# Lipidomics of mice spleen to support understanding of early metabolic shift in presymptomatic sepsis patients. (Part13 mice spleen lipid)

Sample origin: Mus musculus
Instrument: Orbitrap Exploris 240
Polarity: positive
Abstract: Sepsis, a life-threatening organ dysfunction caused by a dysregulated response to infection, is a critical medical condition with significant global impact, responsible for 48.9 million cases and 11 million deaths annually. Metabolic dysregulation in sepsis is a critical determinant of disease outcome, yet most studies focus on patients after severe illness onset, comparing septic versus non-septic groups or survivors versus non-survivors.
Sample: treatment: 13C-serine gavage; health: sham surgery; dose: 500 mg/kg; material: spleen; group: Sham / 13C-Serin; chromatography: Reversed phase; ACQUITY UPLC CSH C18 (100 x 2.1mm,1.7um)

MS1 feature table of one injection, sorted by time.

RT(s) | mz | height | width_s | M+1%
392 | 424.364 | 2.6e5 | 17 | -
393 | 769.140 | 1.3e6 | 7 | 52
393 | 523.098 | 3.9e5 | 7 | 53
393 | 438.379 | 3.4e5 | 14 | -
393 | 227.450 | 2.8e5 | 8 | -
393 | 558.421 | 2.7e5 | 4 | -
394 | 655.195 | 1.6e6 | 7 | 59
394 | 717.230 | 1.2e6 | 7 | -
394 | 703.150 | 9.9e5 | 5 | 66
394 | 718.229 | 9.2e5 | 8 | -
394 | 203.086 | 8.8e5 | 8 | -
394 | 727.235 | 6.5e5 | 6 | -
394 | 746.221 | 3.9e5 | 7 | 71
394 | 751.176 | 3.5e5 | 4 | -
394 | 274.274 | 3.2e5 | 49 | -
394 | 791.122 | 3.2e5 | 7 | -
394 | 418.995 | 2.4e5 | 6 | -
394 | 716.229 | 1.6e6 | 7 | -
394 | 475.003 | 1.3e6 | 7 | 43
394 | 612.164 | 9.4e5 | 7 | 52
394 | 684.203 | 5.0e5 | 8 | -
394 | 872.574 | 2.7e5 | 12 | -
394 | 396.332 | 2.4e5 | 8 | -
395 | 579.106 | 3.2e6 | 6 | 58
395 | 376.396 | 6.6e5 | 3 | -
395 | 845.119 | 3.6e5 | 9 | -
395 | 780.511 | 2.8e5 | 7 | -
396 | 792.576 | 9.0e5 | 10 | 45
396 | 749.257 | 4.1e5 | 9 | -
396 | 719.228 | 3.9e5 | 7 | -
396 | 814.538 | 4.9e5 | 12 | 68
397 | 742.562 | 2.2e6 | 6 | 51
397 | 798.527 | 2.1e6 | 6 | 49
397 | 969.261 | 1.1e6 | 5 | 75
397 | 740.559 | 7.4e5 | 13 | 59
397 | 775.548 | 4.7e5 | 8 | 74
397 | 389.397 | 4.2e5 | 105 | -
397 | 892.300 | 3.8e5 | 7 | 62
397 | 732.545 | 3.5e5 | 8 | -
397 | 772.549 | 3.4e5 | 6 | -
397 | 339.289 | 3.4e5 | 6 | -
397 | 569.541 | 2.5e5 | 5 | -
397 | 972.257 | 2.4e5 | 4 | -
397 | 816.590 | 3.2e6 | 8 | 53
397 | 842.591 | 6.6e5 | 7 | 43
397 | 738.507 | 6.3e5 | 8 | -
397 | 722.511 | 4.0e5 | 5 | 38
397 | 776.521 | 3.1e5 | 5 | -
398 | 836.544 | 9.6e5 | 6 | 63
398 | 659.491 | 4.9e5 | 8 | -
398 | 812.544 | 3.5e5 | 7 | -
398 | 769.555 | 3.1e5 | 9 | -
399 | 794.570 | 2.0e6 | 8 | 58
399 | 810.528 | 3.0e5 | 6 | -
399 | 974.164 | 2.7e5 | 6 | 45
399 | 790.537 | 3.0e6 | 6 | 54
399 | 730.538 | 1.7e6 | 8 | 45
399 | 706.539 | 1.0e6 | 6 | 54
399 | 371.241 | 5.0e5 | 13 | -
399 | 746.513 | 3.5e5 | 6 | -
399 | 214.918 | 3.2e5 | 10 | -
399 | 973.166 | 2.7e5 | 6 | -
400 | 858.600 | 8.7e5 | 8 | 59
400 | 659.994 | 4.8e5 | 5 | -
400 | 718.537 | 4.4e5 | 9 | -
400 | 331.248 | 3.8e5 | 10 | -
400 | 972.166 | 2.5e5 | 6 | -
401 | 762.507 | 2.7e6 | 6 | 41
401 | 986.217 | 4.7e5 | 9 | -
401 | 770.530 | 3.5e5 | 5 | 37
401 | 371.264 | 2.1e6 | 4 | 60
401 | 716.559 | 1.0e6 | 8 | 48
401 | 780.554 | 9.3e5 | 8 | 44
401 | 987.218 | 6.8e5 | 6 | 76
401 | 824.544 | 5.9e5 | 5 | 46
401 | 714.506 | 4.5e5 | 9 | 46
401 | 798.567 | 4.1e5 | 6 | -
401 | 391.778 | 3.1e5 | 4 | -
401 | 909.549 | 3.1e5 | 5 | -
401 | 731.036 | 3.0e5 | 5 | -
401 | 887.565 | 2.9e5 | 6 | 69
402 | 722.548 | 1.7e6 | 4 | 94
402 | 904.591 | 1.6e6 | 6 | 47
402 | 1000.268 | 1.0e6 | 6 | 99
402 | 696.497 | 8.6e5 | 6 | 42
402 | 730.030 | 3.0e5 | 5 | -
402 | 660.492 | 3.0e5 | 10 | -
402 | 690.543 | 3.0e5 | 9 | -
403 | 1074.835 | 3.1e5 | 5 | -
404 | 1406.143 | 1.2e6 | 3 | 78
404 | 787.527 | 8.8e5 | 9 | -
404 | 841.527 | 4.2e5 | 4 | 51
404 | 803.498 | 2.5e5 | 6 | -
404 | 799.570 | 2.4e5 | 5 | -
405 | 928.591 | 2.0e6 | 5 | 50
405 | 741.528 | 1.2e6 | 8 | 32
405 | 813.531 | 3.1e5 | 3 | -
405 | 911.566 | 2.9e5 | 4 | -
405 | 912.567 | 2.8e5 | 3 | -
405 | 685.566 | 3.5e5 | 4 | -
